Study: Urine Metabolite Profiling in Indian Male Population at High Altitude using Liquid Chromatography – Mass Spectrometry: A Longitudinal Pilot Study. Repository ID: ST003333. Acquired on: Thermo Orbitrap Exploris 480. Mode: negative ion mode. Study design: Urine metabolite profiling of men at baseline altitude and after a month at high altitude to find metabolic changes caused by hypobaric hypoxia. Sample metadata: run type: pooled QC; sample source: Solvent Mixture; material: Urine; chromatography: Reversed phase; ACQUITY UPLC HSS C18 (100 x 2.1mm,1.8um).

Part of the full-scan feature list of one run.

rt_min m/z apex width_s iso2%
4.84 280.085 4.3e6 5 -
4.84 395.154 3.5e6 7 -
4.84 233.102 3.3e6 5 -
4.84 502.148 2.9e6 4 -
4.84 426.117 2.7e6 4 -
4.84 399.077 2.6e6 5 -
4.84 667.245 2.6e6 4 -
4.84 435.149 2.4e6 5 -
4.84 108.021 2.3e6 5 -
4.85 336.119 1.9e7 5 -
4.85 145.050 8.1e6 9 -
4.85 288.054 6.6e6 4 -
4.85 230.102 6.2e6 5 -
4.85 254.102 5.6e6 4 -
4.85 221.012 3.9e6 6 -
4.85 307.102 3.3e6 4 -
4.85 214.108 3.2e6 7 -
4.85 318.108 3.1e6 5 -
4.85 415.159 3.0e6 7 -
4.87 279.098 1.8e7 4 -
4.87 375.128 1.7e7 6 -
4.87 261.087 1.6e7 4 -
4.87 296.062 8.8e6 6 12
4.87 334.132 3.9e6 4 -
4.87 234.080 3.3e6 5 -
4.87 394.124 2.5e6 5 -
4.89 273.145 1.5e7 5 -
4.89 389.107 1.4e7 5 -
4.89 233.012 1.1e7 5 -
4.89 182.045 1.0e7 5 -
4.89 243.123 9.6e6 4 -
4.89 177.022 6.7e6 5 -
4.89 423.022 6.6e6 6 -
4.89 138.056 5.3e6 5 -
4.89 171.066 4.0e6 19 -
4.89 229.118 3.4e6 4 -
4.89 783.229 3.0e6 3 -
4.89 372.092 2.8e6 4 -
4.89 297.054 2.8e6 4 -
4.89 222.076 2.7e6 5 -
